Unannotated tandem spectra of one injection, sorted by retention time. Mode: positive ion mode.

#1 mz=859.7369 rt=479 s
184.0730:15 801.6824:100 859.7321:22

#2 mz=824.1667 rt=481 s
184.0728:4 640.6023:39 641.6042:44 683.5981:3 764.5944:56 765.5972:100 822.0364:3 824.1660:3

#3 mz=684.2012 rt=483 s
147.0646:1 207.0296:2 221.0804:3 266.9999:2 281.0532:2 341.0187:13 355.0693:9 429.0878:22 667.4731:1 684.2031:100

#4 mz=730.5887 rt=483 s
184.0770:10 309.2734:3 309.2879:3 339.2986:8 537.4789:2 627.6251:1 644.5476:1 645.5441:3 695.5898:2 730.5886:100

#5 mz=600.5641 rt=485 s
299.2552:2 313.2756:10 327.2881:7 341.3115:2 383.3106:3 383.3278:2 565.5181:22 583.4393:2 583.5341:3 600.5669:100

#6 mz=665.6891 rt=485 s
339.2921:20 340.2917:16 365.3081:14 366.3115:21 496.2704:21 497.2699:17 609.3984:42 630.5537:100 648.5681:40 665.6816:21

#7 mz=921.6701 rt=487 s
301.1407:11 642.5768:8 643.5297:100 820.6738:6 823.6577:3 825.6841:4 836.6654:3 837.6711:4 839.6871:5 839.7145:6

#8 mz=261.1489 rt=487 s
54.9873:4 98.9755:100 99.9776:49 141.0683:6 158.9995:47 160.0384:43 201.0571:41 243.1420:23 261.1484:90

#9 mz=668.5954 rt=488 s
265.2701:2 300.2794:2 312.2899:1 368.3761:3 632.6200:2 632.6555:2 650.6284:12 650.6575:7 650.6766:2 668.5999:100

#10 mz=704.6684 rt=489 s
59.0633:6 184.0730:24 185.0715:1 185.0869:1 317.1965:2 369.3647:3 704.6631:100

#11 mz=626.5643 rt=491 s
286.2761:4 299.2574:5 309.2249:5 313.2783:5 327.2894:37 339.2910:51 341.3094:10 353.2995:5 591.5308:100 626.5683:52

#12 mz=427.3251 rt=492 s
121.1000:2 162.9479:11 185.1141:2 185.1231:3 264.2691:7 397.7930:2 406.3383:2 418.3160:27 418.8213:3 427.3272:100

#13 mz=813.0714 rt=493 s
184.0722:100 264.2631:5 628.5419:4 632.6099:5 632.6375:7 650.6302:3 786.6165:5 794.6549:6 794.6949:9 795.6686:5

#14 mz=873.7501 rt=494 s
184.0728:14 815.6994:100 873.7524:20

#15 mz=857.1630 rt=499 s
184.0732:100 185.0775:25 778.6444:12 792.5396:12 837.6839:30 838.6522:11 838.6876:20 838.7243:12 839.6677:16 857.1511:18

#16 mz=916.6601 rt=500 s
813.6857:1 815.7041:1 821.4659:1 829.6684:1 829.7097:1 834.6782:15 856.6616:5 857.5837:12 858.6822:1 916.6565:100

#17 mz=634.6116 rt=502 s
248.2349:2 250.2523:2 262.2524:28 264.2682:4 265.2713:2 280.2628:4 598.5898:7 616.5978:100 617.4310:2 634.6179:52

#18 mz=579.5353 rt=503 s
301.1421:100 579.5363:63

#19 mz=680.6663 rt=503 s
59.0625:10 439.2036:4 495.2632:15 551.3265:17 604.6025:4 607.3928:23 663.4543:71 680.6658:100

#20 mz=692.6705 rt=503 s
280.2599:3 301.1396:23 302.1434:21 413.2640:66 414.2674:100 454.4164:3 630.6254:2 674.6387:6 675.6488:5 692.6602:48

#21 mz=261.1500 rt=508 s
54.9883:11 98.9737:100 99.9768:29 99.9862:15 140.0007:40 141.0110:64 159.0358:49 160.0038:19 160.0368:12 226.1530:44

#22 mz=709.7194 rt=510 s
59.0619:2 88.1121:16 313.2779:2 430.2373:1 604.6064:9 606.6284:1 622.5908:2 622.6266:3 692.4550:2 709.7155:100

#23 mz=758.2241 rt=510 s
147.0649:2 184.0726:5 221.0842:3 281.0512:15 341.0175:7 355.0695:5 415.0352:4 429.0886:9 503.1082:12 758.2229:100

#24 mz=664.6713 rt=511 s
59.0627:11 440.2021:2 495.2654:3 496.2686:7 551.3272:2 552.3320:6 606.6171:2 608.3969:8 629.5433:2 664.6718:100

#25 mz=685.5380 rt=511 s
59.0647:1 370.3533:1 383.3146:2 405.2890:1 405.3123:1 575.5147:1 649.6306:1 668.6252:1 671.6131:1 685.5408:100

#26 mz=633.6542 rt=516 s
266.2824:36 267.2876:25 268.2969:11 269.3025:4 284.2914:8 285.2857:4 367.3855:7 598.5643:4 598.5944:4 615.6269:100

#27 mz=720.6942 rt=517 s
59.0620:4 88.1119:5 184.0697:4 369.3415:2 423.3556:2 579.5379:36 644.6356:4 702.5570:3 718.3083:4 720.6973:100

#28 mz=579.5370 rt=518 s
301.1410:100 579.5330:17

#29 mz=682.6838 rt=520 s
59.0624:7 369.3524:8 497.2703:6 552.3231:5 553.3338:12 608.3884:5 609.3978:20 619.6174:5 665.4621:93 682.6806:100

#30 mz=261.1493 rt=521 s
54.9859:15 98.9763:100 99.9796:30 140.0034:45 140.9737:9 141.0378:14 158.9996:10 159.9984:23 160.0300:60 201.0572:34

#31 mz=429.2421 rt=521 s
59.0650:2 163.1104:5 165.0929:18 191.1164:2 205.1189:2 247.1685:2 303.2363:2 383.3334:5 411.3731:2 429.2393:100

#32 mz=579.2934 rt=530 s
301.1410:100 579.2899:19

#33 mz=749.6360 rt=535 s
59.0636:11 264.2632:19 432.3652:15 433.3540:36 614.6446:17 632.6314:100 650.6346:43 650.6736:9 709.3770:14 732.5671:9

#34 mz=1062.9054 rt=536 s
413.2694:12 672.6254:100 1045.8215:3

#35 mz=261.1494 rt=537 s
98.9751:100 99.9752:29 139.9923:13 140.0016:33 141.0087:17 141.0388:17 145.0658:13 158.9958:23 160.0002:27 160.0333:28

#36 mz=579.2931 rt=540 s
301.1407:100 579.2875:21

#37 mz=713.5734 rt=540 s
59.0663:1 571.4732:1 711.3434:1 713.5734:100

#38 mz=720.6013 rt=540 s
184.0694:16 337.2656:11 369.3431:29 369.3611:18 423.3805:16 447.3599:11 579.5334:100 685.5958:36 703.6279:26 703.6852:12

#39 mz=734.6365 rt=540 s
184.0728:2 435.3488:4 437.3606:8 439.3787:1 461.3610:11 463.3760:4 547.4724:2 575.5027:44 717.5856:1 734.6266:100

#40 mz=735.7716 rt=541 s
102.1272:9 437.3594:8 438.3657:12 461.3624:14 462.3640:16 548.4753:5 575.4977:23 576.5078:100 634.6572:16 735.7676:44

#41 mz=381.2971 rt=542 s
60.0830:5 102.1284:100 103.1310:46 149.0217:4 279.1602:3

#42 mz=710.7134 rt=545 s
59.0623:6 88.1133:8 411.3451:8 439.3767:9 465.3965:13 467.4061:7 493.4218:22 521.4577:14 623.6517:6 710.7222:100

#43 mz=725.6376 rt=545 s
59.0633:4 335.1285:3 413.2651:2 553.3341:2 652.6516:2 664.4426:1 665.4434:4 665.4617:4 666.4939:5 725.6354:100

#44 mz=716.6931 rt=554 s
59.0627:15 716.6919:100

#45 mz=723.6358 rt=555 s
59.0628:6 88.1133:19 495.2679:3 551.3316:3 607.3942:5 618.6445:2 636.6675:8 663.4562:16 688.6412:3 723.6395:100

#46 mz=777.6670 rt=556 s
59.0638:5 184.0746:3 577.5323:2 660.6588:2 717.4982:2 717.5872:2 759.6392:8 760.6434:2 760.7474:5 777.6600:100

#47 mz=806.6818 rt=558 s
184.0729:8 495.4400:32 523.4749:7 575.5043:13 577.5190:15 603.5364:5 702.6039:6 747.4939:4 789.6611:8 806.6889:100

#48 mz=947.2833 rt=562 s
59.0624:3 793.5975:1 887.3694:1 887.5229:2 887.5895:1 887.6553:1 901.6989:1 929.7486:1 929.8562:1 947.2886:100

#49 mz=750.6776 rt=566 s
88.1131:82 451.3816:13 477.3931:28 479.4106:21 493.4221:8 505.4273:10 521.4538:10 522.5239:8 549.4890:100 577.5198:9

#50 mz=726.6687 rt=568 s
88.1115:5 453.3703:3 453.4021:7 481.4271:5 495.4503:4 509.4543:4 523.4733:2 685.4415:10 691.6611:3 726.6760:100

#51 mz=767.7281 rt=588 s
467.4077:30 468.4126:44 493.4243:58 494.4283:100 495.4406:25 496.4442:48 521.4565:26 522.4607:59 550.4912:57 578.5206:41

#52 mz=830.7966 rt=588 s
533.4583:100 535.4702:95 545.4570:29 559.4706:79 561.4905:31 571.4721:69 573.4867:67 585.4882:29 599.5027:34 813.6968:61

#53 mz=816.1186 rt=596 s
184.0730:100 185.0840:12 233.1967:7 518.5177:11 543.4512:23 575.4998:13 577.5176:8 577.5341:11 758.5646:30 798.7560:10

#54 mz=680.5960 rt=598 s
295.2262:4 369.3488:53 439.2154:4 495.2675:16 551.3242:16 607.3904:22 663.4514:100 663.5670:15 663.6722:2

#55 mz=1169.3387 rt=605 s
59.0610:2 851.7062:6 891.6570:1 925.7270:1 1109.7002:3 1109.7988:3 1125.7390:3 1169.3351:100

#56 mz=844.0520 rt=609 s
523.4771:84 545.4655:38 547.4707:100 549.4779:95 571.4720:49 573.4724:68 573.5043:49 577.4925:93 601.5289:30 825.7994:35

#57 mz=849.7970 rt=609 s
549.4795:44 550.4898:71 551.4946:86 552.4975:68 574.4905:47 575.4949:90 576.5016:100 577.5106:66 578.5134:58 832.7405:36

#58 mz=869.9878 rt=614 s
88.1120:62 549.4917:53 552.5199:50 572.5800:86 573.5067:82 575.5032:57 599.4912:49 599.5132:83 851.7421:50 866.7166:100

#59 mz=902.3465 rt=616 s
596.8567:7 597.8628:100 598.8699:6 601.5088:5 602.5176:7 603.5242:6 604.5294:4 612.8876:4 613.8915:50 885.7711:6

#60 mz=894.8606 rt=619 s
88.1125:67 89.1155:12 264.2658:22 577.5186:100 578.5277:10 579.5282:20 580.5350:8 581.5225:8 612.6132:20 829.6700:9

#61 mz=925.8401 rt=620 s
577.5186:28 578.5214:41 603.5341:62 604.5373:100 625.5186:43 626.5222:81 628.5377:19 651.5330:23 652.5374:55 908.7776:91

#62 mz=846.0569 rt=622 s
547.4877:33 549.4607:33 549.5012:46 573.4926:100 575.4926:27 575.5230:47 758.5684:31 759.5809:23 828.7769:24 829.7515:33

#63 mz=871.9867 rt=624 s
264.2669:25 573.4838:19 574.4905:34 575.4974:100 576.5096:22 598.4797:28 599.5076:78 601.5269:18 855.6955:20 855.7533:20

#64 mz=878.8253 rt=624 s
576.5038:27 577.5069:70 578.5145:98 579.5201:100 580.5289:75 581.5310:42 603.5247:67 604.5280:94 605.5309:67 861.7741:30

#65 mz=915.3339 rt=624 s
59.0629:1 609.8666:7 610.8735:56 611.8804:59 612.8859:41 613.8921:17 614.8965:3 912.4150:1 915.3326:100

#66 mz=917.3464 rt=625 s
611.8791:16 612.8839:83 613.8908:63 614.8948:11 914.4084:2 917.3448:100

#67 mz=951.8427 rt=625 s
577.5159:20 578.5219:30 603.5337:61 604.5372:100 630.5518:28 650.5200:14 651.5323:25 652.5373:57 678.5503:25 934.7927:64

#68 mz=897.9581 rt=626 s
265.2744:64 551.5034:62 563.5123:61 575.5078:100 576.5042:96 577.5230:90 599.4985:75 600.5135:74 603.5227:66 881.7645:52

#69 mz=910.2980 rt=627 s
563.4878:2 605.8463:10 606.8483:13 607.8508:11 608.8656:10 609.8744:6 610.8694:7 611.8845:3 905.7634:12 910.3013:100

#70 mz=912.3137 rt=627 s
591.5345:46 607.8529:15 608.8591:19 609.8658:15 610.8694:12 614.6227:11 625.5176:11 894.8643:83 895.7778:11 912.3160:100

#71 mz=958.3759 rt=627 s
59.0634:4 88.1122:27 102.1291:14 563.4900:7 577.5100:4 603.5316:6 603.5486:8 605.5438:5 955.7228:9 958.3670:100

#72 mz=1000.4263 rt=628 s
88.1129:35 651.5245:26 653.5619:33 655.5652:100 679.5679:42 895.8647:37 906.7642:24 932.7927:24 983.8130:30 1000.4247:67

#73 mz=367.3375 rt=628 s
88.1128:84 89.1153:31 159.1156:6 173.1283:4 201.1615:3 213.1642:3 227.1788:4 241.1964:4 255.2089:5 367.3362:100

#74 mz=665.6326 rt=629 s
147.1165:2 161.1321:3 367.3379:3 368.3409:5 369.3518:72 370.3548:100

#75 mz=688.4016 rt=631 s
241.1884:10 287.2676:8 369.3525:100 397.2220:6 503.3072:7 653.4725:4

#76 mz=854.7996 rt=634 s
552.5008:4 553.5098:10 554.5131:12 555.5164:6 577.5184:1 578.5213:6 579.5251:16 580.5283:22 581.5312:16 854.7977:100

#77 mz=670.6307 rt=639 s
147.1158:2 161.1349:2 162.1313:3 176.1506:2 369.3544:17 370.3559:66 371.3601:95 372.3616:79 373.3675:30 670.6366:100

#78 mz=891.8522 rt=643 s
577.5200:12 578.5203:23 590.5215:25 591.5342:53 592.5382:100 594.5528:17 603.5344:27 604.5386:59 617.5494:13 618.5529:29

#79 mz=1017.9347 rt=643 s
369.3502:28 649.5858:1 729.6542:1 737.7199:1 859.7701:2 883.7642:2 935.7795:1 957.7026:2 959.8026:5 1017.9324:100

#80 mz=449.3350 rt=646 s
59.0627:39 102.1298:2 449.3409:100

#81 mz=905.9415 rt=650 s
576.5064:8 603.5339:51 604.5372:85 605.5495:65 606.5519:100 607.5665:13 608.5680:26 631.5652:8 632.5695:19 888.8073:9

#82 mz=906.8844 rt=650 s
577.5162:26 603.5325:18 604.5381:59 605.5433:84 606.5532:78 607.5579:100 608.5682:15 609.5715:17 632.5679:9 633.5767:30

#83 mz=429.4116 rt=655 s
135.1179:9 149.1335:8 163.1154:8 165.0902:30 205.1246:8 273.2609:10 369.3497:100 371.3588:15 371.3783:8 387.3618:14

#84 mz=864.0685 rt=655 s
563.5369:38 564.5417:75 565.5568:7 566.5599:12 577.5194:7 578.5213:16 589.5545:42 590.5574:100 592.5695:5 846.8009:22

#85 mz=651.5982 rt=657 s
81.0700:3 203.1773:2 287.2783:1 301.2887:2 363.3248:16 369.3543:25 375.3319:3 389.3365:2 417.3571:1 651.6078:100

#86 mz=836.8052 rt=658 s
184.0728:6 537.5188:40 551.5037:5 563.5392:100 565.5580:19 577.5221:15 591.5792:5 777.5936:5 819.7850:19 836.7974:88

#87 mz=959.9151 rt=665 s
601.5189:58 602.5220:92 604.5348:4 659.5953:46 660.5998:100 661.6122:45 662.6157:96 686.6174:6 924.8541:4 942.8536:25

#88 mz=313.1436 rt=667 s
88.1180:7 91.0545:71 149.0214:100 187.0365:3 205.0826:18 212.1282:4 226.9949:4 245.2300:3 257.2592:3 269.0328:9

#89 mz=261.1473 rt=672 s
98.9767:100 99.9785:29 141.0035:23 159.0346:16 160.0400:16 161.1365:16 200.0592:24 201.0246:24 226.1250:13 242.9689:62

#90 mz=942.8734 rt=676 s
599.5018:4 601.5074:1 643.5953:6 645.6152:31 647.6285:4 669.6128:6 671.6172:1 925.8549:13 939.8322:1 942.8616:100

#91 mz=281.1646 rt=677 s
121.0282:3 122.0316:5 123.0352:3 149.0232:53 150.0261:85 151.0282:100 205.0864:4 206.0891:6 207.0909:16 281.1661:17

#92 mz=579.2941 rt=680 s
301.1404:100 579.2925:19

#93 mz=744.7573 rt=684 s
184.0777:5 279.2346:2 298.2689:3 447.4941:24 464.5212:3 543.5894:4 603.5156:5 603.5412:9 727.7303:60 744.7626:100

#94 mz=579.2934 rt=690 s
301.1413:100 579.2930:18

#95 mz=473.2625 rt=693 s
59.0619:11 88.1159:6 111.1161:4 226.9904:3 357.1443:7 378.9172:5 413.2680:50 414.2592:5 438.9358:10 473.2636:100

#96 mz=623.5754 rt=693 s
59.0668:20 135.1275:10 175.1441:23 201.1679:18 215.1824:13 223.0534:52 367.2426:17 367.3386:100 478.8613:57 565.5538:83

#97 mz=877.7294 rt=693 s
575.4917:4 576.5007:7 577.5135:44 578.5184:100 579.5225:4 597.4601:4 603.5352:26 604.5386:51 621.4832:3 860.7930:3

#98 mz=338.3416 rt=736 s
59.0622:100 60.0648:17 60.0828:28 88.1128:5 149.0214:11 278.9389:4 279.1581:8 303.3045:4 321.3168:5 338.3416:79

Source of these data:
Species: Homo sapiens
Neuropathy: Neuropathy
Material: plasma
Clinical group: Diabetic
Method: reversed-phase LC-MS QTOF positive mode
Dataset: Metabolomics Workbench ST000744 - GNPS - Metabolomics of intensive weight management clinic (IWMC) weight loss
